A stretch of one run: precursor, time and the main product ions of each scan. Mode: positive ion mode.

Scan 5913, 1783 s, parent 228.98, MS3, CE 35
ProductMz,INTENSITY
201.130,1.000

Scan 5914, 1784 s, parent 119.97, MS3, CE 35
ProductMz,INTENSITY
92.902,1.000
103.035,0.377

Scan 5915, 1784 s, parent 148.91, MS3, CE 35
ProductMz,INTENSITY
106.826,0.052
121.188,0.038
131.019,1.000

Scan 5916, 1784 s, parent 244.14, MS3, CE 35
ProductMz,INTENSITY
101.064,0.034
129.919,0.109
147.047,0.896
198.302,0.040
226.095,0.151
227.116,1.000

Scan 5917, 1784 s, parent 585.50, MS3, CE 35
ProductMz,INTENSITY
375.465,0.140
411.419,0.235
439.364,0.093
455.533,0.418
457.201,0.074
472.481,0.148
484.181,0.167
539.013,0.141
550.402,0.161
568.475,1.000
569.365,0.186

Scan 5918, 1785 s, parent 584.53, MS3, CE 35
ProductMz,INTENSITY
214.224,0.105
244.212,0.176
260.182,0.304
325.386,0.360
357.033,0.305
454.397,0.068
472.252,0.389
484.245,0.221
539.372,1.000
566.486,0.664
567.357,0.445
568.302,0.128

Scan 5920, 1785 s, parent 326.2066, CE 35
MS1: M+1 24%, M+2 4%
ProductMz,INTENSITY
183.235,0.127
210.956,1.000
213.112,0.316

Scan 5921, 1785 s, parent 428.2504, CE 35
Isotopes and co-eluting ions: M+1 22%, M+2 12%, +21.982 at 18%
ProductMz,INTENSITY
244.193,1.000

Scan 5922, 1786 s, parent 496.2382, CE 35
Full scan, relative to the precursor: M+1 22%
ProductMz,INTENSITY
227.094,0.036
335.212,0.021
342.130,0.085
353.319,0.022
363.382,0.024
381.286,1.000
478.342,0.032

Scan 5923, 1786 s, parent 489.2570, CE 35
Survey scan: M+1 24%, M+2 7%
ProductMz,INTENSITY
147.959,0.135
215.256,0.069
225.041,0.036
229.115,0.085
242.993,0.182
247.074,1.000
261.036,0.059
296.115,0.152
297.179,0.022
324.133,0.394
342.132,0.648
453.232,0.047
457.949,0.024
471.300,0.202

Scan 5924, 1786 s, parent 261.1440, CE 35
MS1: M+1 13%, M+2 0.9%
ProductMz,INTENSITY
128.976,0.038
130.051,0.026
244.086,1.000

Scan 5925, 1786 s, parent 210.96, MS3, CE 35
ProductMz,INTENSITY
97.997,0.020
125.965,0.111
142.967,0.039
154.719,0.028
167.045,0.068
183.015,1.000

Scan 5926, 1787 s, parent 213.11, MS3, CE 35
ProductMz,INTENSITY
70.003,0.275
115.970,1.000

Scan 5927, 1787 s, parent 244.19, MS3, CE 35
ProductMz,INTENSITY
129.939,0.072
146.935,1.000
226.083,0.089
227.150,0.677

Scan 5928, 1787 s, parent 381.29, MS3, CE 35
ProductMz,INTENSITY
115.947,0.028
142.058,0.099
154.814,0.133
159.059,0.088
187.056,0.118
195.038,0.814
213.108,0.101
227.156,0.319
252.224,0.110
264.138,0.023
277.553,0.027
278.161,0.091
284.040,0.395
294.194,0.055
306.143,0.158
312.165,0.352
318.176,0.173
335.235,0.521
336.250,0.134
337.291,0.038
353.230,0.442
363.282,1.000

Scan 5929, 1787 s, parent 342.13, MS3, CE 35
ProductMz,INTENSITY
227.042,1.000
271.313,0.033
324.386,0.136

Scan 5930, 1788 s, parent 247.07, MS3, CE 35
ProductMz,INTENSITY
72.124,0.061
129.955,0.044
147.973,1.000
201.127,0.046
229.106,0.166
230.894,0.054

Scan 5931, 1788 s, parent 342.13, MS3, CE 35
ProductMz,INTENSITY
243.068,1.000
296.179,0.211
297.042,0.374
313.526,0.115
314.466,0.043
324.163,0.520

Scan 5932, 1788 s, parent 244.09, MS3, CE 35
ProductMz,INTENSITY
129.014,0.029
130.102,0.055
132.076,0.075
133.073,0.067
141.977,0.022
198.033,1.000
226.044,0.875

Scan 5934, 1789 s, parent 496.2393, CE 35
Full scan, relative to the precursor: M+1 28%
ProductMz,INTENSITY
252.159,0.020
342.170,0.065
353.287,0.039
363.311,0.026
381.184,1.000
478.304,0.020

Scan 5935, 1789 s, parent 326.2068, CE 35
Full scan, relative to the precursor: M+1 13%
ProductMz,INTENSITY
183.085,0.141
211.012,1.000
213.102,0.422

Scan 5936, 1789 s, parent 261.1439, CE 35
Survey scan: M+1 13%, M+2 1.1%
ProductMz,INTENSITY
128.977,0.059
130.108,0.035
147.046,0.020
244.092,1.000

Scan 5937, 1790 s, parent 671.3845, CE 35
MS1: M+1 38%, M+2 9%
ProductMz,INTENSITY
208.089,0.084
226.284,0.138
244.056,0.166
255.259,0.140
256.322,0.062
272.173,0.161
300.104,0.282
317.006,0.025
336.371,0.027
354.196,0.118
355.301,0.197
372.183,0.224
394.109,0.040
400.182,0.061
411.266,0.155
428.216,1.000
480.008,0.044
507.313,0.057
636.107,0.043
636.713,0.062
653.212,0.066
654.381,0.193

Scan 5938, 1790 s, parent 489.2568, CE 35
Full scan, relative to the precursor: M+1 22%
ProductMz,INTENSITY
147.961,0.125
215.026,0.035
224.786,0.029
229.170,0.203
243.055,0.347
244.258,0.026
245.955,0.026
247.130,1.000
261.065,0.044
288.189,0.026
296.097,0.146
324.129,0.479
342.124,0.568
360.200,0.024
373.757,0.025
383.157,0.025
431.106,0.029
450.079,0.026
453.179,0.128
470.471,0.136
471.314,0.168
472.371,0.026

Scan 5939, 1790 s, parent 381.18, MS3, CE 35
ProductMz,INTENSITY
116.057,0.052
141.967,0.133
159.051,0.053
176.967,0.044
186.987,0.135
193.284,0.032
195.085,1.000
197.342,0.024
208.948,0.030
213.171,0.133
227.193,0.279
252.030,0.157
266.069,0.118
284.204,0.332
294.219,0.044
306.071,0.175
312.205,0.392
318.077,0.272
335.209,0.324
336.097,0.092
353.302,0.342
363.210,0.934

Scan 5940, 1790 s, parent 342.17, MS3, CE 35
ProductMz,INTENSITY
199.060,0.024
227.149,1.000
324.390,0.094

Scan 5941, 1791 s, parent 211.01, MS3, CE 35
ProductMz,INTENSITY
125.980,0.123
143.204,0.030
150.148,0.030
183.027,1.000

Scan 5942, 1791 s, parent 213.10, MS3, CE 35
ProductMz,INTENSITY
69.838,0.262
116.044,1.000

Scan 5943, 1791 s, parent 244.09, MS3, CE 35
ProductMz,INTENSITY
128.872,0.048
130.075,0.024
131.911,0.052
132.997,0.103
197.173,0.103
198.082,1.000
226.027,0.917

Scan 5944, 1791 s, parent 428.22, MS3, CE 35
ProductMz,INTENSITY
223.841,0.159
272.025,0.149
280.265,0.364
282.256,0.180
283.179,0.138
299.174,0.425
300.308,0.556
365.149,0.525
410.608,1.000
411.357,0.435

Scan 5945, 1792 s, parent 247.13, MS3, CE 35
ProductMz,INTENSITY
129.731,0.077
148.001,1.000
163.857,0.021
200.870,0.038
228.994,0.109
232.597,0.022

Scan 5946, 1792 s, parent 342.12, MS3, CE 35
ProductMz,INTENSITY
228.828,0.039
243.079,1.000
296.231,0.224
297.065,0.132
314.098,0.124
324.160,0.915

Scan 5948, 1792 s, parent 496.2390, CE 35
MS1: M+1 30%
ProductMz,INTENSITY
227.028,0.022
335.323,0.037
342.141,0.109
353.204,0.028
381.194,1.000
478.333,0.038

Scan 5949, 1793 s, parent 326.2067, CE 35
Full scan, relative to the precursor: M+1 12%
ProductMz,INTENSITY
183.106,0.151
210.990,1.000
213.069,0.401

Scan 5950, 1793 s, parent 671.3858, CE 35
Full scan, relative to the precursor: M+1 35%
ProductMz,INTENSITY
199.964,0.026
210.170,0.053
244.270,0.155
255.027,0.157
272.095,0.344
280.304,0.065
281.342,0.060
300.120,0.614
317.079,0.036
336.383,0.031
354.243,0.380
355.285,0.551
372.345,0.182
383.323,0.090
393.065,0.029
411.269,0.191
428.338,1.000
485.428,0.033
525.197,0.027
636.401,0.054
637.431,0.022
654.458,0.313

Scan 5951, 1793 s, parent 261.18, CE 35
ProductMz,INTENSITY
129.038,0.057
243.156,1.000

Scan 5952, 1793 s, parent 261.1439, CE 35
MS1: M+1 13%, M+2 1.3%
ProductMz,INTENSITY
129.075,0.072
130.055,0.062
147.074,0.020
148.058,0.023
243.268,0.059
244.121,1.000
245.211,0.021

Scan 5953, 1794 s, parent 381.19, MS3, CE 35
ProductMz,INTENSITY
141.918,0.129
155.163,0.068
159.159,0.154
164.824,0.048
177.275,0.039
179.020,0.023
187.018,0.129
195.142,0.827
213.196,0.051
227.182,0.407
252.137,0.160
266.029,0.094
278.237,0.153
284.146,0.561
306.137,0.101
312.232,0.455
318.046,0.119
324.256,0.036
335.170,0.480
336.097,0.046
353.309,0.410
363.228,1.000

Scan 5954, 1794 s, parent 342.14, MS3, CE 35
ProductMz,INTENSITY
227.101,1.000

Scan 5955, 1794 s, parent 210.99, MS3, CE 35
ProductMz,INTENSITY
125.998,0.086
183.107,1.000

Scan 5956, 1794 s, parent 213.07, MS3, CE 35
ProductMz,INTENSITY
69.871,0.228
115.879,1.000

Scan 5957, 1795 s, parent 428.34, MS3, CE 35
ProductMz,INTENSITY
158.932,0.111
169.915,0.092
234.278,0.359
272.069,0.373
279.300,0.143
280.162,0.593
300.118,1.000
374.792,0.270
383.210,0.484
410.480,0.307
411.268,0.828

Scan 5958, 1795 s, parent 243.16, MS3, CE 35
ProductMz,INTENSITY
129.032,0.150
131.970,0.106
197.052,1.000
224.982,0.771

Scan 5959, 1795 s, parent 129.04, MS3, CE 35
ProductMz,INTENSITY
83.866,1.000
100.955,0.094

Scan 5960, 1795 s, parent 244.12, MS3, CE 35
ProductMz,INTENSITY
129.025,0.081
130.132,0.090
131.971,0.060
133.040,0.054
141.904,0.022
197.100,0.211
197.995,1.000
226.006,0.845

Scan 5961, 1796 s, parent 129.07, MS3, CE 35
ProductMz,INTENSITY
84.081,1.000
100.936,0.239

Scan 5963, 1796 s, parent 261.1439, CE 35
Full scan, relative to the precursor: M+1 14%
ProductMz,INTENSITY
128.980,0.104
147.001,0.035
243.070,1.000

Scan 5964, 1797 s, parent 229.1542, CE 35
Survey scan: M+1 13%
ProductMz,INTENSITY
69.955,0.104
85.987,0.050
115.925,1.000
183.066,0.142
211.082,0.041

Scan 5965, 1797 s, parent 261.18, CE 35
ProductMz,INTENSITY
128.995,0.106
146.991,0.030
243.083,1.000

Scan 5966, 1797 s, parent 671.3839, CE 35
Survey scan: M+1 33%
ProductMz,INTENSITY
208.108,0.039
242.156,0.028
243.946,0.269
253.273,0.026
255.155,0.072
272.211,0.170
300.060,0.404
336.401,0.041
354.333,0.236
355.310,0.396
372.367,0.205
400.169,0.039
411.175,0.109
428.232,1.000
439.700,0.047
468.408,0.032
485.368,0.042
532.581,0.025
618.704,0.029
636.476,0.105
653.167,0.034
654.592,0.111

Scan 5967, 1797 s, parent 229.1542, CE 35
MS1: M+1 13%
ProductMz,INTENSITY
85.887,1.000
118.057,0.059
140.834,0.030
185.027,0.391
213.058,0.403

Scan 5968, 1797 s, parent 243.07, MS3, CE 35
ProductMz,INTENSITY
129.073,0.209
131.987,0.107
197.139,1.000
225.050,0.680

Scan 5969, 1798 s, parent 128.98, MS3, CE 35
ProductMz,INTENSITY
83.966,1.000
101.013,0.090
111.037,0.038

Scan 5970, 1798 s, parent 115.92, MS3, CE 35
ProductMz,INTENSITY
69.915,1.000

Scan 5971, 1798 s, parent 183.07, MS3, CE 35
ProductMz,INTENSITY
69.981,1.000
85.784,0.065
154.668,0.046

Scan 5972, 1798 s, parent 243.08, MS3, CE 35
ProductMz,INTENSITY
129.049,0.219
131.960,0.150
197.035,1.000
224.979,0.700

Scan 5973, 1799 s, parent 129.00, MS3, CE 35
ProductMz,INTENSITY
83.933,1.000
100.937,0.088

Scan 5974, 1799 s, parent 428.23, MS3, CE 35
ProductMz,INTENSITY
300.107,0.539
317.406,0.331
383.146,0.222
410.146,0.175
411.211,1.000

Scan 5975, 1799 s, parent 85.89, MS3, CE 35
ProductMz,INTENSITY
68.855,1.000

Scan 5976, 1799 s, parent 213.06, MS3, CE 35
ProductMz,INTENSITY
85.865,0.031
167.275,0.048
185.123,1.000

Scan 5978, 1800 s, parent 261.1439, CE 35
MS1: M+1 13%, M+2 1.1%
ProductMz,INTENSITY
129.002,0.213
146.989,0.071
243.108,1.000
244.226,0.024

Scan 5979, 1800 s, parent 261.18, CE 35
ProductMz,INTENSITY
129.018,0.248
147.107,0.060
243.103,1.000
244.232,0.035

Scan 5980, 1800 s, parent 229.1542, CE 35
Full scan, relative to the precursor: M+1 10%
ProductMz,INTENSITY
69.946,0.060
86.019,0.045
115.928,1.000
183.127,0.061
211.075,0.037

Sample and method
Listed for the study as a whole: food metagenome, blank sample
Instrument: LTQ-FT (Thermo Fisher Scientific)
Sample: food: Cheese (Parmesan); organism: food metagenome
Dataset: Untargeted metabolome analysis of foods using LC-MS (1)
